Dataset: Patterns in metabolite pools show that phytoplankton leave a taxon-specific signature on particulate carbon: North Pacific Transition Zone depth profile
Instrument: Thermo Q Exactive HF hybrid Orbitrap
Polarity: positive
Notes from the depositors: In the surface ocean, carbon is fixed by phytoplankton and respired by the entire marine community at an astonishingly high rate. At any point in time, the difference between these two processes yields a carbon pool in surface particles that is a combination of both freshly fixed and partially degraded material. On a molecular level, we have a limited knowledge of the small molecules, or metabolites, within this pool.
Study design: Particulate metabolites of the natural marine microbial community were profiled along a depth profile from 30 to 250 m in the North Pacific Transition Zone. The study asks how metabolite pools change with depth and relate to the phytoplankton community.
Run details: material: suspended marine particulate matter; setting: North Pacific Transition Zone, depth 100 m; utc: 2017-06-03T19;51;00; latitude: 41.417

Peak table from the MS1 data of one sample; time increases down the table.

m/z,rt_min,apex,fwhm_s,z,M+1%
104.082,21.12,6.2e4,38,-,-
305.919,21.17,2.8e4,127,-,-
164.930,21.18,1.1e5,135,-,-
84.912,21.18,8.3e4,51,-,-
86.909,21.18,3.9e4,42,-,-
123.965,21.18,3.4e4,93,-,-
210.087,21.18,2.4e4,56,-,-
100.051,21.18,2.3e4,79,-,-
356.006,21.20,1.0e5,133,-,-
230.917,21.20,6.1e4,138,-,-
343.896,21.20,5.4e4,96,-,-
123.041,21.21,8.6e4,214,-,-
395.999,21.21,5.0e4,113,-,-
368.841,21.21,3.5e4,89,-,-
199.169,21.21,2.7e4,262,-,-
371.890,21.21,2.3e4,65,-,-
340.041,21.26,2.8e4,134,-,-
302.869,21.28,4.4e4,78,-,-
303.903,21.28,4.4e4,108,-,-
260.880,21.28,3.7e4,89,-,-
342.862,21.28,2.5e4,76,-,-
139.999,21.29,3.2e4,127,-,-
142.948,21.32,9.6e4,136,-,-
236.897,21.34,8.7e4,113,-,-
270.909,21.34,2.3e4,43,-,-
238.898,21.36,4.0e4,86,-,-
177.976,21.40,3.2e4,116,-,-
186.944,21.43,3.4e4,85,-,-
154.990,21.47,2.7e4,78,-,-
180.904,21.51,2.5e4,27,-,-
474.805,21.51,2.5e4,32,-,-
178.903,21.54,5.7e4,28,-,-
220.887,21.54,5.4e4,148,-,-
153.958,21.56,2.6e4,30,-,-
326.852,21.58,4.3e4,20,-,-
219.930,21.58,3.7e4,25,-,-
252.025,21.58,3.0e4,138,-,-
284.867,21.59,1.3e5,24,-,-
250.051,21.59,1.3e5,34,-,-
434.812,21.59,3.3e4,45,-,-
286.859,21.61,4.4e4,34,-,-
362.023,21.61,3.6e4,49,-,-
200.894,21.62,2.8e4,18,-,-
324.860,21.65,6.9e4,22,-,-
242.914,21.65,4.7e4,45,-,-
310.877,21.65,4.2e4,25,-,-
160.901,21.67,1.1e5,22,-,-
146.926,21.67,7.4e4,24,-,-
186.912,21.67,6.2e4,81,-,-
270.885,21.67,5.2e4,54,-,-
352.876,21.67,4.1e4,27,-,-
440.829,21.67,3.6e4,22,-,-
350.839,21.67,2.3e4,17,-,-
374.858,21.69,9.8e4,23,-,-
390.832,21.69,5.5e4,22,-,-
171.102,21.69,2.8e4,257,-,-
562.768,21.69,2.3e4,12,-,-
184.920,21.70,1.5e5,24,-,-
266.866,21.70,4.3e4,20,-,-
334.865,21.70,2.5e4,40,-,-
121.966,21.73,7.0e4,118,-,-
414.850,21.75,6.2e4,22,-,-
226.905,21.75,6.1e4,28,-,-
480.822,21.75,3.1e4,18,-,-
396.849,21.76,5.1e4,15,-,-
456.803,21.76,2.8e4,19,-,-
306.859,21.76,2.7e4,16,-,-
430.824,21.76,2.5e4,16,-,-
312.892,21.78,6.2e4,20,-,-
721.811,21.80,2.5e4,10,-,-
502.838,21.80,2.4e4,12,-,-
290.884,21.81,1.6e5,17,-,-
542.858,21.81,8.0e4,17,-,-
334.874,21.81,6.9e4,17,-,-
396.876,21.81,5.3e4,16,-,-
626.839,21.81,4.2e4,14,-,-
679.821,21.81,2.8e4,8,-,-
356.856,21.83,8.5e4,17,-,-
564.838,21.83,5.0e4,14,-,-
648.821,21.83,4.9e4,16,-,-
710.821,21.83,4.2e4,14,-,-
546.794,21.83,4.0e4,19,-,-
462.821,21.83,3.5e4,16,-,-
480.857,21.83,2.9e4,15,-,-
794.802,21.83,2.9e4,11,-,-
418.857,21.84,2.8e4,11,-,-
805.793,21.84,2.6e4,6,-,-
732.803,21.86,4.4e4,11,-,-
120.091,21.87,3.8e4,45,-,-
682.825,21.87,3.7e4,9,-,-
724.817,21.89,4.4e4,9,-,-
671.834,21.89,4.0e4,10,-,-
816.785,21.89,3.8e4,11,-,-
640.834,21.89,3.0e4,9,-,-
587.851,21.89,2.6e4,10,-,-
713.825,21.91,5.2e4,9,-,-
755.817,21.91,4.7e4,8,-,-
766.807,21.91,4.6e4,7,-,-
132.138,21.92,8.7e4,426,-,-
797.808,21.92,4.0e4,10,-,-
257.150,21.92,2.5e4,11,-,-
405.200,21.94,5.0e4,6,-,-
444.867,21.94,3.3e4,48,-,-
122.097,21.94,2.4e4,16,-,-
147.998,21.95,1.3e5,4,-,-
152.948,21.95,4.7e4,7,-,-
